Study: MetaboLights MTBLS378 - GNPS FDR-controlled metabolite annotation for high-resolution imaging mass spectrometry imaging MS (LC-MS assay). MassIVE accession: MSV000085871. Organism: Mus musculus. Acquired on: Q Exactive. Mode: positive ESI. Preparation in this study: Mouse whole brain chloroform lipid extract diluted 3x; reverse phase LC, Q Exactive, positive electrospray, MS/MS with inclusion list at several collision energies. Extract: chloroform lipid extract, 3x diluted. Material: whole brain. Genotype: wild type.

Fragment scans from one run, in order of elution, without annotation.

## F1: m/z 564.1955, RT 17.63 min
mz_values = [149.045,150.115,167.056,203.004,223.064,239.095,262.254,263.257,264.260,282.276,299.062,300.064,360.030,415.038,416.038,504.108,511.148,517.804,526.170,534.514,546.512]
intensity_values = [0.10,0.07,0.15,0.08,0.08,0.07,0.07,0.37,0.09,0.09,0.64,0.71,0.13,0.24,1.00,0.55,0.07,0.08,0.08,0.09,0.30]

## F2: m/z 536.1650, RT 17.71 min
mz_values = [91.058,149.045,167.056,221.084,223.064,239.095,281.051,297.083,299.062,341.016,344.976,359.028,415.037,433.047,503.108,519.139,536.164]
intensity_values = [0.01,0.11,0.12,0.03,0.05,0.08,0.15,0.03,1.00,0.02,0.03,0.11,0.32,0.01,0.24,0.04,0.01]

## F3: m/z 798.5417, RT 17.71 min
mz_values = [67.055,71.979,81.071,86.097,91.055,93.070,95.086,105.070,107.086,109.102,117.070,121.102,133.102,184.073,185.078,186.079,198.089,252.269,264.269,282.280,292.300,385.274,414.277,588.570,600.573,618.586,657.523,780.633]
intensity_values = [0.03,0.04,0.03,0.01,0.01,0.02,0.05,0.02,0.03,0.03,0.01,0.03,0.01,0.39,0.05,0.01,0.04,0.02,0.17,0.01,0.01,1.00,0.27,0.05,0.28,0.17,0.04,0.03]

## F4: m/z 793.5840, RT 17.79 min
mz_values = [86.097,104.107,184.073,185.077,186.078,187.081,358.169,650.523,651.529,652.533,793.586]
intensity_values = [0.01,0.01,1.00,0.32,0.21,0.02,0.03,0.05,0.04,0.42,0.08]

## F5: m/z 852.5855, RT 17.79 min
mz_values = [86.097,112.856,184.073,234.734,250.258,264.269,265.273,266.276,266.716,267.216,328.318,355.070,357.068,373.177,564.565,574.556,575.556,576.563,577.517,578.577,592.568,593.567,594.576,669.566,754.614,756.625]
intensity_values = [0.03,0.03,1.00,0.03,0.04,0.34,0.19,0.07,0.03,0.03,0.04,0.04,0.04,0.03,0.04,0.47,0.15,0.66,0.12,0.06,0.32,0.13,0.41,0.05,0.15,0.52]

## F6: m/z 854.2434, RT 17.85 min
mz_values = [91.058,184.073,223.064,224.064,225.061,264.269,285.010,297.082,298.083,299.059,300.063,301.059,355.070,356.070,357.068,359.028,360.028,361.026,371.101,372.102,373.101,429.089,430.089,431.088,445.124,446.118,447.119,575.559]
intensity_values = [0.08,0.30,0.28,0.08,0.09,0.05,0.06,0.14,0.06,0.30,0.11,0.14,1.00,0.51,0.79,0.28,0.14,0.20,0.57,0.26,0.34,0.33,0.18,0.37,0.10,0.09,0.12,0.06]

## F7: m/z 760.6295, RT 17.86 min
mz_values = [184.073,185.077,186.078,313.274,339.289,563.540]
intensity_values = [1.00,0.23,0.09,0.03,0.17,0.12]

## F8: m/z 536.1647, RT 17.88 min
mz_values = [91.058,149.045,167.055,221.084,223.064,239.095,262.253,281.051,297.083,299.062,341.019,344.977,359.028,415.036,503.107,518.491,519.138,536.165]
intensity_values = [0.01,0.08,0.13,0.03,0.05,0.07,0.04,0.14,0.03,1.00,0.01,0.02,0.11,0.29,0.24,0.02,0.04,0.01]

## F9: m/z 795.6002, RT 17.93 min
mz_values = [57.071,83.086,97.101,111.117,184.073,185.077,186.078,187.081,313.273,652.535,653.542,654.548,795.598]
intensity_values = [0.01,0.01,0.02,0.01,1.00,0.31,0.21,0.02,0.02,0.01,0.02,0.11,0.07]

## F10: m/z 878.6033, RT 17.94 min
mz_values = [73.048,91.058,149.045,167.055,168.056,184.073,221.084,239.095,240.097,245.226,262.253,280.263,299.062,356.353,460.951,588.572,594.937,595.937,596.932,600.571,602.588,608.989,609.988,618.582,669.955,684.014,685.000,780.635]
intensity_values = [0.08,0.21,0.18,0.31,0.06,0.37,0.07,0.24,0.05,0.05,0.46,0.05,0.10,0.08,0.06,0.16,0.12,0.23,0.05,1.00,0.13,0.05,0.09,0.60,0.08,0.09,0.05,0.55]

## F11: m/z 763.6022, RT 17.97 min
mz_values = [58.066,67.055,81.070,83.086,95.086,97.102,109.102,121.101,123.117,135.117,184.073,185.077,186.078,279.268,280.272,355.069,356.068,357.068,358.072,378.279,379.281,387.289,388.293,577.520,578.523,608.513,723.844,763.611]
intensity_values = [0.13,0.02,0.03,0.01,0.02,0.01,0.02,0.03,0.01,0.01,1.00,0.15,0.03,0.05,0.04,0.02,0.01,0.02,0.01,0.04,0.02,0.02,0.03,0.09,0.72,0.08,0.01,0.07]

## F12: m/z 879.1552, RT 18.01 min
mz_values = [73.048,85.077,91.058,149.045,167.056,168.057,169.052,184.073,221.084,225.044,239.095,240.096,241.092,299.062,460.954,462.948,477.001,551.020,594.937,595.938,596.935,600.572,609.990,610.990,614.948,618.580,670.955,685.008]
intensity_values = [0.35,0.13,0.82,0.49,1.00,0.13,0.16,0.74,0.26,0.13,0.68,0.22,0.14,0.27,0.16,0.25,0.14,0.16,0.34,0.41,0.97,0.16,0.18,0.40,0.21,0.13,0.18,0.59]

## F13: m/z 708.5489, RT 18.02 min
mz_values = [86.960,132.933,184.073,185.077,186.078,262.253,264.270,280.263,528.513,530.529,546.526,551.503,567.553,579.528,641.726,642.915]
intensity_values = [0.02,0.02,0.94,0.24,0.13,0.86,0.11,0.02,0.26,0.08,0.10,1.00,0.03,0.29,0.02,0.03]

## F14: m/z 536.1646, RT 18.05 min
mz_values = [71.035,91.058,149.045,167.055,221.084,223.064,239.095,281.051,297.082,299.062,322.078,341.018,344.977,359.028,415.037,503.108,519.139,536.164]
intensity_values = [0.01,0.02,0.08,0.15,0.03,0.05,0.08,0.15,0.03,1.00,0.01,0.01,0.03,0.12,0.30,0.24,0.04,0.02]

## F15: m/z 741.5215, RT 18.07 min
mz_values = [184.073,203.180,239.238,240.894,266.728,269.227,287.238,313.274,314.277,324.699,330.279,351.697,599.497,600.507,601.516,664.122,723.894]
intensity_values = [0.05,0.01,0.01,0.01,0.01,0.02,0.01,0.17,0.16,0.01,0.01,0.01,0.08,1.00,0.01,0.01,0.02]

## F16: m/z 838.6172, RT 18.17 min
mz_values = [86.097,184.074,185.077,186.078,187.081,651.535,652.537,653.547,838.616]
intensity_values = [0.01,1.00,0.33,0.26,0.05,0.01,0.01,0.24,0.11]

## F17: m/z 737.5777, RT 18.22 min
mz_values = [184.073,185.077,186.078,187.081,737.579]
intensity_values = [1.00,0.35,0.28,0.03,0.10]

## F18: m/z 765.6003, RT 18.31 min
mz_values = [104.108,184.073,185.077,186.078,187.081,188.082,580.538,624.505,765.603]
intensity_values = [0.01,1.00,0.55,0.77,0.23,0.09,0.01,0.01,0.16]

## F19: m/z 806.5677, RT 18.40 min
mz_values = [58.066,156.042,184.073,651.535,806.564]
intensity_values = [0.11,0.02,0.98,1.00,0.04]

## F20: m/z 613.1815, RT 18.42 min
mz_values = [169.052,223.081,224.084,239.095,240.096,241.092,242.093,243.089,252.268,301.060,302.059,303.058,304.060,355.074,356.072,357.068,358.068,359.066,360.067,361.064,375.090,377.073,419.035,420.034,421.033,422.991,495.050,583.122]
intensity_values = [0.04,0.06,0.04,0.08,0.07,0.20,0.08,0.06,0.04,0.14,0.09,0.12,0.04,0.04,0.09,0.54,0.50,1.00,0.35,0.35,0.04,0.06,0.09,0.04,0.05,0.04,0.06,0.04]

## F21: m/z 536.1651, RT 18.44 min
mz_values = [91.058,149.045,167.056,221.085,223.064,239.095,281.051,297.081,299.062,344.977,359.029,415.037,503.108,519.139]
intensity_values = [0.02,0.06,0.11,0.04,0.06,0.08,0.15,0.03,1.00,0.03,0.11,0.27,0.25,0.05]

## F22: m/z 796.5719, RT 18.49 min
mz_values = [72.081,81.069,95.085,109.101,121.101,135.117,170.058,184.073,203.180,245.226,250.253,262.253,264.269,280.264,341.305,354.337,586.556,598.556,600.571,616.567,627.535,652.540,653.543,654.549,655.554,778.619]
intensity_values = [0.04,0.01,0.02,0.01,0.01,0.01,0.12,0.13,0.02,0.01,0.02,0.18,0.02,0.02,0.07,0.01,0.05,0.26,0.03,0.15,0.24,0.01,0.18,0.16,1.00,0.04]

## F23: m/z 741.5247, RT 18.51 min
mz_values = [71.021,71.026,120.966,145.998,164.008,165.013,184.075,362.278,363.281,495.903,578.524,599.502,600.504,618.517,697.477,698.482,723.802,741.525]
intensity_values = [0.07,0.01,0.13,0.03,1.00,0.06,0.01,0.01,0.01,0.01,0.10,0.02,0.42,0.01,0.01,0.29,0.02,0.59]

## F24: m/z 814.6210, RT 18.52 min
mz_values = [164.008,184.074,185.077,186.078,187.081,629.549,673.517,771.495]
intensity_values = [0.05,1.00,0.26,0.15,0.02,0.04,0.05,0.03]

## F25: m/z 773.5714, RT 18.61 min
mz_values = [95.086,120.090,184.074,185.076,250.268,264.268,265.272,270.229,341.306,342.309,343.311,344.313,345.319,473.515,518.529,530.529,531.534,532.541,548.540,549.545,604.536,629.540,630.545,631.548,632.551,710.594,711.597,723.801]
intensity_values = [0.02,0.02,0.33,0.02,0.02,0.40,0.02,0.02,0.07,0.17,0.17,0.15,0.07,0.02,0.03,0.22,0.04,0.02,0.61,0.16,0.08,0.10,0.60,0.28,1.00,0.50,0.17,0.03]

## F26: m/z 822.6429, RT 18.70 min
mz_values = [81.071,83.086,95.086,97.101,109.102,111.117,121.101,123.117,135.117,160.133,184.073,185.077,186.078,247.242,252.269,262.253,264.269,266.285,282.279,339.289,359.168,612.571,624.572,626.586,642.582,681.575,804.634,822.633]
intensity_values = [0.02,0.01,0.02,0.02,0.01,0.01,0.02,0.01,0.01,0.01,1.00,0.14,0.06,0.01,0.01,0.03,0.26,0.02,0.03,0.03,0.02,0.06,0.40,0.04,0.19,0.11,0.06,0.08]

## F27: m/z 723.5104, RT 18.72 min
mz_values = [59.061,60.056,60.065,60.082,61.085,89.072,120.967,184.073,185.076,186.078,187.081,582.549,603.536,607.386,608.392,625.517,663.457,664.456,694.018]
intensity_values = [1.00,0.04,0.12,0.51,0.02,0.02,0.03,0.29,0.12,0.16,0.04,0.04,0.17,0.09,0.08,0.35,0.07,0.10,0.02]

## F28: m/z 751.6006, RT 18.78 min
mz_values = [95.086,184.073,185.077,186.078,187.081,285.243,286.246,313.274,314.277,315.280,316.283,341.305,342.309,343.312,361.274,362.277,364.261,387.290,388.293,389.305,390.276,391.280,551.502,552.507,553.510,554.513,610.525,751.594]
intensity_values = [0.03,1.00,0.33,0.28,0.04,0.04,0.06,0.40,0.62,0.47,0.18,0.03,0.05,0.04,0.17,0.20,0.17,0.08,0.09,0.57,0.07,0.06,0.03,0.20,0.22,0.45,0.05,0.13]

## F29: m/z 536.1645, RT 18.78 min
mz_values = [70.943,70.948,91.058,149.045,167.056,221.085,223.063,239.096,281.051,297.083,299.062,344.978,359.028,415.037,503.108,519.141,536.164]
intensity_values = [0.05,0.01,0.01,0.07,0.12,0.02,0.06,0.07,0.14,0.04,1.00,0.02,0.10,0.28,0.22,0.04,0.02]

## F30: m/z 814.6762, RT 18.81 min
mz_values = [184.073,185.077,186.078,252.268,264.269,370.368,604.603,616.603,618.618,629.548,634.614,796.667]
intensity_values = [1.00,0.22,0.09,0.01,0.12,0.02,0.03,0.17,0.02,0.02,0.10,0.03]
